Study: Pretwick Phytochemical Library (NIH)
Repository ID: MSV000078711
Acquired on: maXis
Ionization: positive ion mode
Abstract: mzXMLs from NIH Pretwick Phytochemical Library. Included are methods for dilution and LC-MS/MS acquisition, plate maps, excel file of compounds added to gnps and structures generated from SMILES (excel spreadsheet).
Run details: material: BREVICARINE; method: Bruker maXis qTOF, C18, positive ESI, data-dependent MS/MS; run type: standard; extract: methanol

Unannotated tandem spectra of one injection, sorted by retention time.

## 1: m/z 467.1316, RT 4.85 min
144.0757;3621 | 199.0862;3218 | 211.1238;10000 | 223.1275;2988 | 237.1338;2700 | 250.1364;2815 | 263.1632;5918 | 264.1549;2759 | 307.0312;2759 | 392.2039;3047 | 394.2201;2874 | 419.6772;2759 | 422.2189;3391 | 423.2535;2815

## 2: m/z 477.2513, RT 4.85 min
150.9963;5054 | 180.9838;4194 | 211.0898;4302 | 232.8686;4194 | 237.1185;4517 | 249.0673;3872 | 250.1745;10000 | 255.1598;4731 | 291.1447;6450 | 359.1169;5269 | 414.9245;3872 | 431.1378;5161 | 431.8199;4302 | 475.3033;4194

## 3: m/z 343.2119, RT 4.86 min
118.0733;3000 | 174.0397;385 | 182.0538;2922 | 183.1646;3076 | 183.1834;4077 | 190.0453;2153 | 212.1119;3154 | 240.2293;10000 | 241.0082;1154 | 241.2245;2307 | 262.1424;385 | 268.1001;2769 | 271.1458;385

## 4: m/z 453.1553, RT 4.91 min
95.0808;1666 | 105.0948;2157 | 165.0201;1471 | 168.0816;1635 | 172.1127;1503 | 185.1103;1666 | 210.1013;10000 | 211.0994;2385 | 211.1213;2778 | 212.1095;1503 | 213.1110;2581 | 264.1262;1666 | 347.0347;1602 | 383.2214;3496

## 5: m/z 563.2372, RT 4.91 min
128.9145;2654 | 187.0855;3879 | 216.9186;2654 | 234.9569;2245 | 273.2077;2382 | 289.0805;3265 | 310.9671;3675 | 324.9917;2382 | 346.9976;2517 | 475.9113;2517 | 488.3304;2314 | 495.1047;2517 | 521.9180;2382 | 561.3560;10000

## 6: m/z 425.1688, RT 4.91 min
129.0728;876 | 132.0838;728 | 144.0779;1560 | 167.0717;817 | 170.0847;698 | 172.0996;773 | 197.0920;773 | 198.1160;1159 | 198.2364;758 | 213.1383;10000 | 214.1388;1962 | 264.9743;1025 | 292.8965;684 | 353.1978;773

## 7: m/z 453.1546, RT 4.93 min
130.0658;847 | 144.0788;947 | 148.0832;1046 | 179.1359;685 | 183.0902;922 | 193.0765;934 | 209.9983;710 | 210.1019;10000 | 211.1043;1357 | 213.1356;834 | 254.1600;1930 | 292.1713;735 | 365.1768;685 | 383.2224;1930

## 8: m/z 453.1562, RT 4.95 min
144.0811;973 | 181.0829;737 | 183.0940;790 | 193.0775;753 | 200.1057;980 | 210.1017;10000 | 211.1057;2820 | 212.1072;1071 | 213.1387;995 | 252.1511;859 | 266.1623;950 | 383.2240;2827 | 384.2204;1353 | 385.2330;608

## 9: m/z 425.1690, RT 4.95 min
131.9374;1704 | 132.1204;1659 | 154.9668;1390 | 190.9297;1345 | 198.0866;2422 | 201.9383;2512 | 204.0622;1436 | 211.1217;1479 | 212.1044;4080 | 213.1371;10000 | 214.1473;2781 | 225.1289;1973 | 407.2700;2108 | 422.2418;1659

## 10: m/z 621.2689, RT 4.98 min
197.0389;10000 | 219.0754;8236 | 289.9779;8627 | 316.9620;8824 | 343.1232;7648 | 352.1139;7451 | 379.0898;7846 | 385.0143;8236 | 393.0694;8434 | 415.1032;9605 | 418.9520;8039 | 490.5936;10000 | 505.3290;8236 | 596.7436;8434

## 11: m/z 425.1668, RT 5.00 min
128.9506;325 | 144.0795;881 | 149.9880;312 | 167.0742;332 | 170.0840;318 | 184.1071;332 | 195.0437;312 | 197.1102;657 | 198.1128;1097 | 198.1663;366 | 211.1185;468 | 212.1244;461 | 213.1388;10000 | 214.1412;2181

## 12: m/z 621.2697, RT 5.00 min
131.0838;9284 | 155.0610;6248 | 330.8625;8749 | 335.2427;6424 | 340.8890;8033 | 352.9097;7322 | 382.9512;6782 | 391.9692;6964 | 420.8769;7675 | 429.9610;8033 | 431.7787;8215 | 526.9723;6424 | 527.0865;7141 | 594.1356;10000

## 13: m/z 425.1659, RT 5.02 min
111.9776;1545 | 130.0604;1516 | 144.0793;1516 | 150.8594;1342 | 161.1316;1749 | 165.9391;1342 | 172.1021;1458 | 175.0888;1545 | 213.1382;10000 | 214.1416;1575 | 250.1385;1720 | 265.1751;2100 | 379.8922;1575 | 406.2184;1720

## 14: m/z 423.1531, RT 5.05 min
117.0849;4819 | 144.0775;10000 | 145.0689;5181 | 157.0824;4272 | 211.1266;4546 | 214.9825;4456 | 248.1299;4363 | 262.1343;4272 | 263.1696;6455 | 264.1650;4636 | 277.1795;5093 | 346.2232;5273 | 394.2285;8091 | 406.2340;5181

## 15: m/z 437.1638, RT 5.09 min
113.9406;3577 | 144.0830;3213 | 159.0968;5034 | 159.9212;3430 | 184.0950;3430 | 199.0526;4160 | 211.1213;3723 | 227.1508;10000 | 237.2167;3430 | 252.1456;4160 | 265.1728;3430 | 297.1112;3796 | 302.9093;3284 | 356.1587;3357

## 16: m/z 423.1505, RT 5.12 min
121.0086;2284 | 146.0269;2284 | 210.1079;2469 | 213.9389;2964 | 222.0843;2098 | 224.9855;2222 | 238.1312;10000 | 239.1357;3457 | 243.1012;2098 | 255.0165;3643 | 313.2101;2161 | 352.1809;2037 | 368.2256;2098 | 420.2972;2098

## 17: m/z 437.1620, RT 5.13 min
156.0812;2417 | 184.0922;2607 | 198.1228;5356 | 201.2121;3081 | 210.1309;2275 | 211.1255;3887 | 225.1371;4124 | 227.1541;10000 | 228.1555;5117 | 235.1246;2749 | 250.1466;2275 | 252.1455;2417 | 265.1698;3745 | 266.1807;2607

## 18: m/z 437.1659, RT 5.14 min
168.0790;4189 | 181.0865;2490 | 184.1733;2490 | 198.1149;9092 | 211.1216;5298 | 225.1367;3479 | 226.1456;3003 | 227.1539;10000 | 228.1614;5532 | 229.1632;4111 | 250.1431;3479 | 265.1681;6958 | 335.1592;2610 | 350.1676;3359

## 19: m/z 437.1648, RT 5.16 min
156.0782;4353 | 157.0974;2500 | 198.1174;4138 | 211.1232;6855 | 225.1407;3491 | 227.1517;9355 | 228.1596;3491 | 249.1385;3879 | 251.1524;2585 | 252.9554;2759 | 265.1697;10000 | 266.1783;3362 | 350.1622;5688 | 408.2500;3276

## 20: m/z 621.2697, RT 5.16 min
135.0047;3750 | 185.0874;3125 | 189.1575;3125 | 224.1387;2812 | 234.0761;3672 | 288.9250;3438 | 290.1984;3125 | 300.9625;2812 | 368.8946;3203 | 369.9503;2969 | 375.1978;4297 | 407.6839;2812 | 451.2232;2891 | 619.4054;10000

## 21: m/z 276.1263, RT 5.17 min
99.9983;6445 | 136.0264;3777 | 140.1423;5112 | 147.9089;5889 | 163.1158;10000 | 263.9646;555

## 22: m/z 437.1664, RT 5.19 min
124.1396;5654 | 157.0799;5107 | 164.0066;5542 | 167.0331;6304 | 170.0769;4565 | 184.1004;5762 | 199.1139;4890 | 199.1397;5977 | 203.0485;4783 | 227.1540;4565 | 247.1302;5977 | 265.1668;10000 | 266.1711;6196 | 388.9372;5654

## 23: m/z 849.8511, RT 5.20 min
120.0843;4355 | 250.1900;4851 | 281.1165;4355 | 282.1886;5049 | 297.1455;4158 | 413.9321;3367 | 420.7545;4456 | 423.1870;3267 | 506.1525;4355 | 506.8199;3267 | 576.0164;4556 | 608.9893;4158 | 641.2107;3367 | 807.9996;10000

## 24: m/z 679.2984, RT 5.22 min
107.9664;7619 | 156.0065;7619 | 221.9241;7463 | 224.9436;7463 | 238.9638;8573 | 244.9758;8096 | 339.1434;9211 | 359.2374;8096 | 387.8582;7780 | 434.9769;7619 | 454.6534;8096 | 549.2090;7780 | 549.5590;8573 | 551.9269;10000

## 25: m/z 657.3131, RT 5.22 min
159.1390;3645 | 244.8544;10000 | 250.9711;5312 | 298.9525;3333 | 307.1426;3333 | 329.1196;4270 | 373.7723;5415 | 406.8239;3333 | 415.2690;3333 | 455.1288;5000 | 464.8695;4375 | 482.7517;4583 | 543.7517;4375 | 557.0304;5210

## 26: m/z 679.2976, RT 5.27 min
184.0409;10000 | 222.1140;6322 | 352.8460;6472 | 449.9005;7056 | 489.2585;6472 | 518.5222;7206 | 597.5651;7056 | 633.0020;6322 | 635.3375;9117 | 666.9644;6322 | 667.7202;6767 | 676.1469;6322 | 677.1283;6472 | 677.6411;6178

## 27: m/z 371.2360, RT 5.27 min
109.0985;1381 | 159.1143;859 | 161.1264;1257 | 184.1084;1227 | 229.0366;951 | 236.0440;736 | 240.0974;1196 | 251.1383;981 | 266.9930;889 | 268.2619;10000 | 269.2736;951 | 270.2680;1013 | 270.7819;736 | 369.3109;1166

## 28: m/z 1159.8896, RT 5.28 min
137.0751;2588 | 222.9363;4614 | 237.1072;3428 | 239.0915;3987 | 239.1628;10000 | 240.1622;3706 | 265.1426;2727 | 288.9213;3076 | 327.2197;3218 | 748.7822;2588 | 822.1320;3076 | 848.7712;3076 | 913.5210;2588 | 1002.6611;2588

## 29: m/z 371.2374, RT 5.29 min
119.0658;359 | 166.8891;1713 | 168.1720;1633 | 199.0078;2430 | 210.2263;1116 | 211.2057;1593 | 225.0722;1155 | 255.0965;1075 | 268.2629;10000 | 269.1308;1793 | 269.2646;1913 | 274.9442;598 | 293.9977;1674

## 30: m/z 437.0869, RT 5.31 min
139.0020;2608 | 168.0740;3623 | 169.0559;10000 | 195.0605;5651 | 199.1174;6667 | 212.9883;4346 | 271.1230;8841 | 288.9149;6087 | 303.1244;6810 | 333.1547;5651 | 339.9823;4056 | 342.1177;6374 | 392.1311;5215 | 392.2494;2752

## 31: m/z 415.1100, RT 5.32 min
107.0826;5908 | 119.0838;10000 | 120.0888;5908 | 130.0628;2349 | 135.0752;2954 | 186.0527;336 | 226.0378;2954 | 322.2601;336 | 353.2055;1677 | 361.1039;2214 | 396.2406;2349 | 398.4265;671 | 412.2982;2617

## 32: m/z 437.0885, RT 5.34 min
135.0809;5000 | 137.0332;5323 | 146.9350;4781 | 164.9816;5433 | 174.0947;5323 | 199.1031;5109 | 229.0275;4672 | 236.1205;5000 | 252.9741;4781 | 262.9790;5433 | 303.1264;10000 | 305.0849;4781 | 316.1899;4781 | 390.9453;4781

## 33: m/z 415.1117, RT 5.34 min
107.0851;1033 | 108.0533;516 | 116.0598;477 | 117.0202;467 | 119.0852;10000 | 120.0872;864 | 121.0918;437 | 131.1020;417 | 133.0663;1748 | 135.0776;1619 | 144.0925;497 | 145.1048;427 | 275.1189;437 | 396.2519;516

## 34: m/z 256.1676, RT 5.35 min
99.0809;4238 | 119.0831;4238 | 124.9925;6089 | 126.9089;4348 | 132.9795;3696 | 134.9467;4890 | 135.0785;10000 | 185.0900;2827 | 200.8791;5000 | 209.1310;3696

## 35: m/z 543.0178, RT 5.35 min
148.9684;5444 | 162.9149;3564 | 169.0453;3564 | 217.0709;4258 | 247.9097;3464 | 272.0673;3665 | 404.4871;5347 | 433.9483;4060 | 437.1933;10000 | 437.9541;3564 | 438.1915;6533 | 440.9330;3464 | 456.9438;3464 | 537.3295;3665

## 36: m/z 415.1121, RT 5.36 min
103.0540;332 | 104.0661;429 | 107.0848;1953 | 108.0857;389 | 112.0428;365 | 114.0297;462 | 119.0859;10000 | 119.1117;356 | 120.0899;1993 | 132.0813;535 | 133.0665;600 | 135.0792;1646 | 137.0867;389 | 160.1124;421

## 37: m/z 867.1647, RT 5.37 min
202.1078;372 | 222.9094;317 | 284.9431;311 | 437.1896;2020 | 437.2281;470 | 438.2040;360 | 439.1906;531 | 450.2256;323 | 453.1642;10000 | 453.2921;311 | 454.1693;3450 | 455.1656;1105 | 513.1925;348

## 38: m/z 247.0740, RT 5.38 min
105.0695;10000 | 115.0539;6465 | 116.0599;4495 | 128.0640;4343 | 129.0722;4192 | 131.0383;3081 | 133.0660;5303 | 141.0681;5352 | 142.0771;5757 | 153.0748;6313 | 157.0974;3181 | 159.0804;2930 | 167.0854;3838 | 169.0975;4192

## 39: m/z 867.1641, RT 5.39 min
135.1226;1009 | 199.1538;1101 | 222.9097;1055 | 241.9081;1032 | 292.0999;1124 | 331.0906;1078 | 354.2234;1078 | 437.1733;2683 | 437.2071;3005 | 438.1980;2822 | 453.1639;10000 | 454.1797;1949 | 455.1775;1743 | 635.1022;1284

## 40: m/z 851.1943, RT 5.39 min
245.2846;1680 | 273.9088;1903 | 291.0823;1716 | 349.1735;1754 | 365.1008;1829 | 413.1632;1604 | 437.1903;10000 | 438.1957;6528 | 526.0408;1680 | 565.1469;1604 | 650.1974;1716 | 695.9850;1940 | 808.0010;1829 | 810.0283;1791

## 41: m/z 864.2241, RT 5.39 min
311.0127;2255 | 322.1241;2369 | 332.9438;2600 | 437.1911;10000 | 438.1924;4565 | 439.1843;2773 | 448.0958;2312 | 450.2177;2428 | 453.1675;3525 | 454.1646;4912 | 565.1395;2196 | 665.3057;2600 | 684.2840;2485 | 706.6790;2428

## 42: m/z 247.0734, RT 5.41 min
103.0578;5000 | 105.0694;10000 | 109.0631;3699 | 128.0622;9727 | 129.0706;8149 | 131.0853;7603 | 133.0668;3767 | 142.0785;8081 | 143.0815;7261 | 145.0655;5410 | 153.0706;9248 | 160.0874;4453 | 167.0836;9180 | 182.0753;3972

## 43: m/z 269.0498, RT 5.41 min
98.0889;2482 | 131.9351;1880 | 157.0499;1128 | 157.1747;3083 | 158.1875;10000 | 159.1897;1354 | 165.0686;2180 | 171.1218;2781 | 237.1492;2030

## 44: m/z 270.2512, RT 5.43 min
119.0832;10000 | 135.0809;5333 | 158.1889;8838 | 167.0717;4835 | 177.0536;5333 | 184.9763;6171 | 199.1369;8171

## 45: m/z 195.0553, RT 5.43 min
95.0477;3489 | 116.9320;3223 | 120.8554;939 | 121.0289;10000 | 122.0354;7046 | 149.0632;2954 | 167.0702;3557

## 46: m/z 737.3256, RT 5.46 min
128.9576;7361 | 208.1223;6794 | 220.8880;9242 | 228.1041;9059 | 281.1267;10000 | 334.8533;7548 | 401.1882;6794 | 439.2218;8676 | 559.7921;7548 | 565.1427;8301 | 567.1145;9625 | 601.2009;9242 | 648.3317;7735 | 723.9520;8493

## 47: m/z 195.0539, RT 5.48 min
94.9955;4141 | 95.0473;4646 | 116.8804;505 | 121.0289;10000 | 160.0698;4546 | 167.0666;4546

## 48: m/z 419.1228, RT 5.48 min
110.0297;3652 | 135.0763;3016 | 236.9379;3176 | 256.1147;2858 | 259.7777;3176 | 297.1662;4206 | 361.1378;3413 | 373.2766;3016 | 376.1622;2858 | 389.1768;2699 | 391.1424;2619 | 403.1866;10000 | 404.1946;5238 | 419.1273;3730

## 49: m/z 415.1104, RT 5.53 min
105.0725;4233 | 119.0847;10000 | 123.0821;3577 | 128.9531;3140 | 135.0788;6567 | 150.8889;3066 | 155.0736;3140 | 163.9610;2993 | 178.9470;2700 | 185.0903;3796 | 193.0423;3066 | 216.9715;3066 | 233.0784;2700 | 320.9575;3140

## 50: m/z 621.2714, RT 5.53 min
187.8978;7436 | 194.9272;4871 | 275.9948;5771 | 300.8246;6282 | 301.9544;5000 | 363.1264;4489 | 428.8728;4871 | 437.1888;10000 | 453.0856;4614 | 454.8029;4871 | 454.8326;3975 | 461.0251;5000 | 554.1371;4871 | 574.1414;3975

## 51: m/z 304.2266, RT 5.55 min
105.0704;1570 | 118.1253;1074 | 196.0458;1364 | 212.2331;10000 | 213.2411;1116 | 299.9518;2025

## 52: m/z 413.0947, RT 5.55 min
107.0854;3218 | 117.0742;3044 | 119.0866;10000 | 120.0823;3652 | 151.0772;2610 | 152.0794;2522 | 172.1154;3044 | 233.0832;3826 | 323.0896;3564 | 325.1893;3479 | 357.9040;4087 | 364.1207;3999 | 397.2436;4871 | 399.1936;3740

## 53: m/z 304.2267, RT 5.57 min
113.1412;1182 | 133.9638;394 | 142.1498;1182 | 161.0180;1697 | 179.1813;848 | 212.2379;10000 | 213.1945;1243 | 213.2323;1515 | 223.1327;1576 | 228.1071;1484 | 228.8923;1121 | 251.1228;879 | 302.0372;757

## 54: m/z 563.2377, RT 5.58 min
127.1042;5588 | 163.1489;6175 | 205.0358;5438 | 250.1851;5292 | 322.8748;5292 | 337.1090;10000 | 343.1381;5146 | 344.1859;4850 | 398.9588;7055 | 399.2292;5733 | 409.1480;5438 | 430.8449;6617 | 443.1469;5292 | 458.9801;5146

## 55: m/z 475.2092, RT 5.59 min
155.9645;8216 | 181.1019;6788 | 202.0544;8039 | 207.0240;7143 | 254.9821;6251 | 255.1919;7857 | 256.1944;10000 | 306.9478;6610 | 349.8881;7143 | 353.0334;6251 | 370.9578;6429 | 387.7843;7324 | 410.3203;7502 | 473.2970;5896

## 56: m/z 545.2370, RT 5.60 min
107.9685;10000 | 142.9553;6841 | 199.7834;5967 | 236.9654;7896 | 274.0567;7368 | 387.1808;7017 | 400.2557;7017 | 400.9687;5967 | 404.4914;8945 | 413.2684;5791 | 454.9383;5791 | 503.3267;5791 | 543.1306;6841 | 543.3857;7368

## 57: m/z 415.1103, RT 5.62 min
105.0716;3635 | 106.0764;3010 | 113.0607;2443 | 128.9146;2898 | 130.0718;2842 | 133.0658;10000 | 134.0813;3408 | 145.1553;1932 | 230.8929;2159 | 277.1928;3750 | 336.0852;2727 | 392.8683;1989 | 396.2446;2216 | 399.2729;2273

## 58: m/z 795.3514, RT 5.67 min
193.1086;6988 | 269.8759;5753 | 292.9034;5891 | 301.0419;5481 | 323.1444;10000 | 363.1566;6711 | 442.1839;7126 | 461.2129;5343 | 466.1155;5343 | 583.7808;5481 | 641.1053;5753 | 677.2949;5343 | 703.0969;5891 | 764.6818;6849

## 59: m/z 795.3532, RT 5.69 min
140.9612;7502 | 316.1903;10000 | 320.1129;6667 | 394.9264;8835 | 496.0576;6165 | 497.2685;7502 | 513.0222;7665 | 524.4266;6165 | 529.1269;7001 | 566.5175;9332 | 665.7888;7001 | 691.8752;6332 | 719.5195;6165 | 793.0970;6500

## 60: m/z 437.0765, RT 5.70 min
112.9233;3618 | 120.9649;5425 | 143.1839;4148 | 183.8873;5000 | 191.0042;7021 | 193.0561;4255 | 215.0351;3618 | 240.9867;10000 | 291.1588;4043 | 301.1076;3618 | 305.9863;4255 | 346.9756;5317 | 355.1644;4680 | 378.2961;3936
